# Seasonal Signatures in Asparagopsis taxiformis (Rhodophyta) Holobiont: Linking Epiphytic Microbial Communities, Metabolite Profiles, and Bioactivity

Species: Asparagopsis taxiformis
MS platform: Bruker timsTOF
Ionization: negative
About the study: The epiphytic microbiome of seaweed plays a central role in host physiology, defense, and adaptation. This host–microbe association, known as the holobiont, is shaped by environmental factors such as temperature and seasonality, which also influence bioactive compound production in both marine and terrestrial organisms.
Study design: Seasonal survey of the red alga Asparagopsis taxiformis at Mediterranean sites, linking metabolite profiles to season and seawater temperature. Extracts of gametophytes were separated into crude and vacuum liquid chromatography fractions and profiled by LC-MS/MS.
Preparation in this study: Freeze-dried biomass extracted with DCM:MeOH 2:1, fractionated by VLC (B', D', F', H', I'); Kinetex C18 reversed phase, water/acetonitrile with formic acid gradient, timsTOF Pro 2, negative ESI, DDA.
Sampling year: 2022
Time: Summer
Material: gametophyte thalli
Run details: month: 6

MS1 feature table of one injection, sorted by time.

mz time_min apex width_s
398.739 6.83 3.0e3 6
610.661 6.83 2.6e3 17
317.214 6.83 2.4e3 24
656.648 6.83 2.0e3 10
520.674 6.83 1.8e3 8
606.662 6.86 5.6e3 13
608.661 6.86 5.4e3 13
584.570 6.86 5.3e3 8
684.500 6.86 5.1e3 8
350.851 6.86 4.7e3 8
354.847 6.86 4.5e3 7
315.024 6.86 4.4e3 73
588.567 6.86 4.4e3 8
640.510 6.86 3.7e3 5
518.695 6.86 3.3e3 9
604.662 6.86 3.0e3 21
600.584 6.86 2.9e3 7
858.835 6.86 2.6e3 17
530.732 6.86 2.5e3 9
598.586 6.86 2.2e3 9
522.740 6.86 2.1e3 12
724.499 6.86 1.4e3 9
228.932 6.89 5.8e3 32
594.964 6.89 4.5e3 7
400.749 6.89 4.2e3 10
564.597 6.89 4.1e3 14
294.904 6.89 4.0e3 31
402.748 6.89 3.7e3 10
654.649 6.89 2.3e3 18
640.577 6.89 2.0e3 9
652.650 6.89 1.7e3 9
482.791 6.89 1.6e3 5
404.745 6.89 1.3e3 5
724.450 6.91 6.2e3 9
726.448 6.91 6.2e3 9
288.837 6.91 5.4e3 7
472.979 6.91 5.4e3 9
284.841 6.91 5.2e3 7
464.650 6.91 5.2e3 16
562.600 6.91 4.9e3 12
468.645 6.91 4.7e3 14
372.754 6.91 3.6e3 10
728.445 6.91 3.5e3 7
374.752 6.91 3.5e3 12
722.452 6.91 3.5e3 7
746.493 6.91 3.4e3 5
772.435 6.91 3.0e3 7
470.981 6.91 2.9e3 7
474.978 6.91 2.7e3 7
722.501 6.91 2.5e3 14
566.596 6.91 2.5e3 13
320.823 6.91 2.5e3 7
288.226 6.91 2.3e3 39
415.075 6.91 2.2e3 8
680.506 6.91 1.8e3 14
686.756 6.91 1.8e3 5
682.504 6.91 1.6e3 13
718.502 6.93 5.2e3 8
351.161 6.93 4.6e3 11
720.503 6.93 4.5e3 12
748.489 6.93 4.1e3 6
750.488 6.93 3.6e3 5
457.125 6.93 3.6e3 8
716.504 6.93 3.2e3 6
435.143 6.93 2.7e3 8
774.435 6.93 2.3e3 5
770.437 6.93 2.1e3 7
413.077 6.93 2.1e3 6
714.507 6.93 1.7e3 5
304.832 6.95 4.9e3 9
670.974 6.95 4.1e3 24
378.789 6.95 2.6e3 5
468.711 6.95 2.5e3 9
293.212 6.95 1.8e3 9
622.659 6.95 1.3e3 10
718.960 6.95 1.3e3 14
300.837 6.97 7.3e3 6
242.750 6.97 7.0e3 8
298.839 6.97 5.1e3 6
306.830 6.97 4.6e3 8
302.835 6.97 4.4e3 6
613.030 6.97 4.2e3 17
672.972 6.97 3.9e3 16
470.710 6.97 3.9e3 9
614.615 6.97 3.8e3 6
612.619 6.97 3.7e3 9
544.576 6.97 2.7e3 18
472.708 6.97 2.5e3 9
318.218 6.97 2.5e3 6
534.586 6.97 2.3e3 17
422.668 6.97 2.1e3 5
584.503 6.97 2.0e3 5
426.666 6.97 2.0e3 8
210.943 6.97 1.5e3 17
329.288 6.97 1.4e3 8
422.739 6.99 7.3e3 8
424.736 6.99 6.6e3 8
380.715 6.99 6.5e3 8
514.633 6.99 5.6e3 7
512.635 6.99 5.3e3 8
309.174 6.99 3.5e3 6
416.920 6.99 3.0e3 10
184.864 6.99 1.7e3 17
414.923 6.99 1.7e3 6
418.917 6.99 1.6e3 6
246.826 6.99 1.1e3 5
387.865 7.02 5.1e3 7
698.515 7.02 3.5e3 5
274.182 7.02 2.8e3 9
312.914 7.02 2.2e3 28
204.913 7.02 1.8e3 91
208.946 7.02 1.6e3 18
528.696 7.04 6.3e3 7
660.587 7.04 6.2e3 5
656.591 7.04 5.8e3 5
644.574 7.04 5.7e3 7
434.737 7.04 5.3e3 6
358.824 7.04 5.2e3 6
354.828 7.04 5.1e3 7
642.576 7.04 4.8e3 7
436.735 7.04 4.4e3 6
305.216 7.04 4.4e3 9
700.512 7.04 3.9e3 5
646.571 7.04 3.8e3 7
702.511 7.04 2.9e3 5
270.844 7.04 2.5e3 11
738.516 7.04 2.5e3 5
118.927 7.04 1.8e3 12
542.731 7.04 1.7e3 20
742.515 7.04 1.5e3 15
390.747 7.06 4.5e3 10
419.106 7.06 3.2e3 9
344.828 7.06 3.1e3 5
714.493 7.06 2.8e3 7
598.585 7.06 2.1e3 10
740.514 7.06 2.0e3 7
596.587 7.06 1.9e3 7
594.590 7.06 1.6e3 5
716.444 7.06 1.4e3 6
718.490 7.08 5.3e3 7
388.749 7.08 5.2e3 9
716.491 7.08 4.9e3 7
720.490 7.08 3.2e3 5
712.450 7.08 2.7e3 7
714.448 7.08 2.7e3 7
386.751 7.08 2.3e3 10
392.745 7.08 2.1e3 7
710.452 7.08 1.8e3 5
555.284 7.08 1.4e3 6
470.724 7.10 6.6e3 8
353.200 7.10 2.2e3 5
297.244 7.10 1.9e3 10
624.670 7.10 1.4e3 5
796.853 7.12 6.1e3 8
794.854 7.12 5.4e3 8
142.917 7.12 2.4e3 5
120.910 7.12 2.1e3 13
590.596 7.12 1.5e3 5
608.676 7.14 3.8e3 7
610.675 7.14 3.7e3 10
335.015 7.14 1.7e3 26
520.674 7.14 1.2e3 9
382.743 7.16 7.0e3 8
690.527 7.16 5.3e3 8
678.512 7.16 4.5e3 8
351.046 7.16 3.5e3 6
427.092 7.16 3.3e3 6
429.091 7.16 2.8e3 8
694.523 7.19 5.7e3 8
471.142 7.19 2.4e3 8
449.159 7.19 2.1e3 10
252.752 7.19 1.7e3 11
454.678 7.21 6.4e3 8
430.760 7.21 6.4e3 8
350.851 7.21 5.7e3 8
354.847 7.21 5.3e3 8
674.533 7.21 4.7e3 6
456.676 7.21 4.6e3 9
452.680 7.21 4.5e3 8
317.022 7.21 4.5e3 71
434.773 7.21 4.2e3 8
672.538 7.21 3.8e3 7
598.604 7.21 3.6e3 6
508.688 7.21 3.4e3 6
516.680 7.21 3.2e3 8
352.750 7.21 2.0e3 11
350.752 7.21 1.9e3 11
293.178 7.24 6.9e3 9
374.752 7.24 6.7e3 8
432.758 7.24 6.2e3 8
361.067 7.24 4.7e3 7
668.474 7.24 3.9e3 6
662.480 7.24 3.5e3 7
642.526 7.24 3.0e3 13
534.604 7.24 2.9e3 6
738.466 7.24 2.2e3 8
221.155 7.24 1.6e3 15
698.514 7.24 1.4e3 11
716.544 7.27 4.3e3 11
714.546 7.27 3.6e3 15
384.673 7.27 3.2e3 8
295.228 7.27 2.7e3 13
740.462 7.27 2.2e3 13
319.230 7.27 1.9e3 17
620.606 7.27 1.5e3 18
636.532 7.27 1.3e3 12
714.928 7.29 5.0e3 17
718.542 7.29 3.1e3 12
352.981 7.29 2.4e3 6
386.671 7.29 2.3e3 5
382.675 7.29 2.1e3 5
317.005 7.29 2.1e3 6
560.697 7.29 1.4e3 5
794.470 7.29 1.3e3 10
720.540 7.29 1.3e3 11
498.703 7.29 1.3e3 13
122.968 7.31 4.6e3 148
752.519 7.31 2.1e3 14
754.518 7.31 1.8e3 10
170.885 7.31 1.3e3 24
484.725 7.33 3.8e3 5
299.259 7.33 1.9e3 8
400.868 7.33 1.8e3 24
712.549 7.33 1.6e3 5
606.645 7.34 4.2e3 15
200.838 7.34 3.7e3 6
604.646 7.34 3.4e3 16
796.469 7.34 2.6e3 10
383.244 7.34 2.6e3 11
608.643 7.34 2.2e3 16
800.466 7.34 1.7e3 9
686.571 7.34 1.6e3 4
578.612 7.34 1.3e3 9
750.522 7.34 1.3e3 9
626.767 7.36 3.7e3 6
624.769 7.36 2.9e3 4
628.764 7.36 2.7e3 6
602.649 7.36 2.6e3 13
798.468 7.36 2.3e3 10
195.176 7.36 1.9e3 4
172.883 7.36 1.8e3 47
469.282 7.36 1.5e3 13
164.919 7.36 1.3e3 23
558.604 7.36 1.2e3 8
674.753 7.38 2.4e3 4
312.915 7.38 2.2e3 32
219.139 7.38 1.8e3 6
698.531 7.38 1.4e3 6
225.186 7.40 5.2e3 9
672.756 7.40 3.0e3 4
663.629 7.41 4.3e3 6
661.632 7.41 4.1e3 6
379.193 7.41 4.0e3 8
582.689 7.41 3.7e3 6
180.079 7.41 3.1e3 4
580.691 7.41 3.0e3 6
485.157 7.41 2.5e3 7
463.175 7.41 2.3e3 8
665.626 7.41 2.2e3 4
659.633 7.41 1.9e3 4
454.678 7.43 4.2e3 6
452.680 7.43 3.2e3 7
445.122 7.43 2.0e3 6
432.831 7.45 3.7e3 6
430.833 7.45 3.6e3 7
524.683 7.45 2.3e3 11
572.602 7.45 2.1e3 6
430.743 7.45 2.0e3 7
656.524 7.45 2.0e3 4
658.522 7.45 1.6e3 6
522.685 7.45 1.5e3 10
290.816 7.47 4.8e3 16
447.140 7.47 4.6e3 11
652.570 7.47 2.3e3 27
526.682 7.47 2.0e3 8
210.887 7.47 1.8e3 12
578.600 7.47 1.8e3 6
575.086 7.47 1.5e3 8
547.066 7.47 1.5e3 7
469.122 7.49 6.3e3 11
292.814 7.49 4.1e3 17
650.571 7.49 2.3e3 13
605.063 7.49 1.7e3 10
491.104 7.49 1.7e3 8
654.567 7.49 1.7e3 15
556.747 7.49 1.6e3 9
558.744 7.51 2.5e3 10
606.999 7.51 2.0e3 12
382.878 7.51 1.8e3 7
512.757 7.51 1.7e3 9
632.605 7.53 3.9e3 21
337.206 7.53 3.9e3 4
796.453 7.53 3.9e3 10
634.603 7.53 3.8e3 25
540.662 7.53 3.1e3 17
536.666 7.53 3.0e3 23
794.456 7.53 2.9e3 20
496.672 7.53 2.2e3 4
630.607 7.53 2.0e3 26
798.453 7.53 1.9e3 20
750.507 7.53 1.7e3 15
560.742 7.53 1.6e3 8
752.505 7.53 1.5e3 19
638.600 7.53 1.4e3 8
538.664 7.54 3.6e3 25
692.521 7.54 3.6e3 40
700.515 7.54 3.4e3 40
636.601 7.54 2.2e3 36
541.100 7.54 2.2e3 19
792.456 7.54 2.1e3 15
354.997 7.54 2.0e3 4
752.921 7.54 2.0e3 9
492.676 7.54 1.9e3 33
319.019 7.54 1.4e3 4
748.508 7.54 1.4e3 12
246.898 7.54 1.3e3 31
798.869 7.56 3.7e3 9
796.871 7.56 3.0e3 10
280.828 7.56 2.8e3 8
816.868 7.56 1.6e3 6
844.858 7.56 1.6e3 7
208.908 7.56 1.3e3 10
267.233 7.58 2.3e3 11
738.926 7.58 2.2e3 9
668.958 7.58 1.3e3 4
369.301 7.60 2.1e3 6
181.134 7.60 1.3e3 10
496.689 7.61 5.9e3 6
494.690 7.61 4.5e3 5
498.687 7.61 4.2e3 6
345.247 7.63 6.3e3 8
393.265 7.67 1.7e3 6
350.906 7.69 2.9e3 4
700.967 7.69 1.5e3 12
251.202 7.70 6.9e3 9
417.211 7.70 2.1e3 10
780.892 7.70 1.9e3 9
371.316 7.70 1.4e3 6
698.968 7.70 1.3e3 9
736.944 7.70 1.1e3 5
164.996 7.72 3.2e3 29
494.674 7.72 2.1e3 25
138.875 7.74 2.4e3 117
496.672 7.74 1.6e3 22
289.181 7.76 6.9e3 6
289.010 7.80 6.7e3 6
746.955 7.80 6.3e3 15
357.254 7.80 3.2e3 6
874.867 7.80 1.6e3 8
246.826 7.80 1.1e3 7
447.138 7.82 5.9e3 10
263.165 7.82 3.6e3 6
487.131 7.82 1.8e3 6
425.156 7.82 1.8e3 8
210.944 7.82 1.6e3 20
782.931 7.84 5.6e3 12
826.880 7.84 4.6e3 15
828.879 7.84 4.1e3 16
668.814 7.84 3.9e3 6
670.813 7.84 2.8e3 5
618.609 7.84 2.8e3 25
666.817 7.84 2.2e3 5
611.012 7.84 1.8e3 9
208.946 7.84 1.6e3 15
614.612 7.84 1.5e3 6
609.014 7.86 5.3e3 10
616.610 7.86 2.4e3 26
690.939 7.86 2.0e3 7
288.779 7.86 1.4e3 6
636.639 7.90 3.4e3 5
339.218 7.90 3.0e3 8
638.637 7.90 2.4e3 5
428.817 7.92 3.2e3 7
430.815 7.92 3.0e3 8
672.592 7.92 2.7e3 7
628.643 7.92 2.5e3 5
586.671 7.92 1.9e3 5
720.575 7.92 1.8e3 8
674.591 7.92 1.7e3 5
508.745 7.95 2.9e3 11
334.726 7.95 2.1e3 24
596.664 7.95 2.0e3 7
464.667 7.95 1.7e3 63
546.618 7.95 1.6e3 7
766.580 7.95 1.3e3 5
301.218 7.97 4.8e3 9
550.614 7.97 3.5e3 11
548.616 7.97 2.9e3 11
642.550 7.97 2.7e3 6
590.568 7.99 6.6e3 7
682.797 7.99 4.1e3 8
598.560 7.99 3.7e3 8
640.552 7.99 3.4e3 5
684.795 7.99 3.4e3 8
680.800 7.99 2.9e3 14
210.888 7.99 1.5e3 11
576.598 8.01 7.2e3 9
574.600 8.01 6.9e3 9
720.437 8.01 6.6e3 7
718.440 8.01 6.2e3 7
